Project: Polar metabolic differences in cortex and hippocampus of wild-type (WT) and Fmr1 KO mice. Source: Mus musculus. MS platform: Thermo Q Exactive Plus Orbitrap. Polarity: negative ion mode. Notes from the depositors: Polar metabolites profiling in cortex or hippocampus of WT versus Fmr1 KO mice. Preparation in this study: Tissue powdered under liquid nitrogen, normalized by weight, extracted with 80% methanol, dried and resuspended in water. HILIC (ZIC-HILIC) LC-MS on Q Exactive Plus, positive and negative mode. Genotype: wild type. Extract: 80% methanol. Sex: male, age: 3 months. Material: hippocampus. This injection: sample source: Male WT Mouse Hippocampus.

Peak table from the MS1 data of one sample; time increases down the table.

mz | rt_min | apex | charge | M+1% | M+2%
268.071 | 5.80 | 3.1e5 | - | - | -
269.078 | 5.80 | 2.8e5 | - | - | -
357.089 | 5.80 | 1.5e5 | - | - | -
201.113 | 5.80 | 6.8e4 | - | - | -
916.975 | 5.80 | 5.5e4 | - | - | -
134.035 | 5.80 | 5.2e4 | - | - | -
100.039 | 5.80 | 5.1e4 | - | - | -
139.050 | 5.80 | 4.7e4 | - | - | -
136.039 | 5.80 | 4.4e4 | - | - | -
267.089 | 5.81 | 1.6e5 | - | - | -
558.140 | 5.81 | 1.1e5 | - | - | -
544.144 | 5.81 | 6.1e4 | 1 | 23 | -
308.081 | 5.83 | 2.4e5 | 1 | 15 | 5
319.097 | 5.83 | 6.5e4 | - | - | -
293.070 | 5.83 | 4.5e4 | - | - | -
157.051 | 5.83 | 4.5e4 | - | - | -
136.050 | 5.83 | 4.1e4 | - | - | -
244.094 | 5.83 | 5.3e4 | - | - | -
642.115 | 5.83 | 4.2e4 | - | - | -
418.098 | 5.85 | 5.4e4 | - | - | -
825.219 | 5.85 | 4.3e4 | - | - | -
352.051 | 5.87 | 2.8e5 | 1 | 14 | -
250.068 | 5.87 | 5.8e4 | - | - | -
130.050 | 5.87 | 5.3e4 | - | - | -
162.957 | 5.87 | 4.9e4 | - | - | -
111.019 | 5.90 | 3.6e5 | - | - | -
146.965 | 5.90 | 2.3e5 | - | - | -
208.028 | 5.90 | 1.4e5 | - | - | -
116.049 | 5.90 | 1.2e5 | - | - | -
150.039 | 5.90 | 7.7e4 | - | - | -
253.050 | 5.90 | 1.5e5 | 1 | 12 | -
247.046 | 5.90 | 5.8e4 | - | - | -
155.009 | 5.92 | 2.7e5 | - | - | -
477.135 | 5.95 | 4.6e4 | - | - | -
709.353 | 5.95 | 4.5e4 | - | - | -
236.005 | 5.97 | 2.4e5 | 1 | 9 | -
142.997 | 5.97 | 2.2e5 | - | - | -
449.025 | 5.97 | 6.1e4 | 1 | 29 | -
131.009 | 5.97 | 4.9e4 | - | - | -
88.996 | 5.97 | 4.3e4 | - | - | -
225.064 | 5.99 | 1.3e5 | 1 | 14 | -
255.019 | 5.99 | 7.7e4 | - | - | -
493.146 | 5.99 | 6.4e4 | 1 | 20 | -
453.103 | 5.99 | 6.0e4 | - | - | -
253.031 | 5.99 | 5.2e4 | - | - | -
283.078 | 5.99 | 4.5e4 | - | - | -
302.052 | 5.99 | 4.0e4 | - | - | -
272.050 | 5.99 | 4.0e4 | - | - | -
144.029 | 6.02 | 4.4e5 | - | - | -
143.107 | 6.02 | 3.3e5 | - | - | -
126.018 | 6.02 | 2.9e5 | - | - | -
129.091 | 6.02 | 2.9e5 | - | - | -
119.034 | 6.02 | 1.6e5 | - | - | -
155.082 | 6.02 | 1.2e5 | - | - | -
145.061 | 6.02 | 1.1e5 | - | - | -
305.081 | 6.02 | 8.1e4 | - | - | -
127.050 | 6.04 | 7.8e4 | - | - | -
169.061 | 6.04 | 7.6e4 | - | - | -
125.071 | 6.04 | 6.6e4 | - | - | -
157.051 | 6.04 | 5.5e4 | - | - | -
134.035 | 6.04 | 5.1e4 | - | - | -
136.051 | 6.04 | 4.5e4 | - | - | -
209.054 | 6.04 | 4.4e4 | - | - | -
142.998 | 6.07 | 2.7e5 | - | - | -
96.976 | 6.07 | 7.9e4 | - | - | -
177.033 | 6.07 | 7.6e4 | - | - | -
320.062 | 6.07 | 7.5e4 | - | - | -
192.033 | 6.07 | 6.6e4 | - | - | -
454.129 | 6.07 | 5.0e4 | 1 | 25 | -
126.986 | 6.09 | 3.5e5 | - | - | -
129.091 | 6.09 | 2.7e5 | - | - | -
136.039 | 6.09 | 1.6e5 | - | - | -
336.057 | 6.09 | 1.2e5 | 1 | 17 | -
140.985 | 6.09 | 8.8e4 | - | - | -
379.100 | 6.09 | 6.0e4 | 1 | 7 | -
154.050 | 6.09 | 4.5e4 | - | - | -
143.107 | 6.11 | 3.3e5 | - | - | -
84.044 | 6.11 | 4.3e4 | - | - | -
104.034 | 6.11 | 4.3e4 | - | - | -
338.073 | 6.14 | 1.6e5 | 1 | 15 | -
78.958 | 6.14 | 1.1e5 | - | - | -
203.067 | 6.14 | 1.1e5 | - | - | -
243.146 | 6.14 | 4.8e4 | - | - | -
132.056 | 6.16 | 3.2e5 | - | - | -
116.034 | 6.16 | 1.8e5 | - | - | -
74.023 | 6.16 | 1.6e5 | - | - | -
171.066 | 6.16 | 1.6e5 | - | - | -
131.035 | 6.16 | 1.4e5 | - | - | -
120.056 | 6.16 | 1.4e5 | - | - | -
130.040 | 6.16 | 1.4e5 | - | - | -
157.051 | 6.16 | 1.4e5 | - | - | -
121.051 | 6.16 | 1.3e5 | - | - | -
118.040 | 6.16 | 1.3e5 | - | - | -
148.062 | 6.16 | 9.1e4 | - | - | -
175.061 | 6.16 | 9.0e4 | - | - | -
122.035 | 6.16 | 8.3e4 | - | - | -
124.985 | 6.16 | 7.8e4 | - | - | -
89.014 | 6.16 | 4.8e4 | - | - | -
230.103 | 6.16 | 4.4e4 | - | - | -
215.092 | 6.16 | 4.0e4 | - | - | -
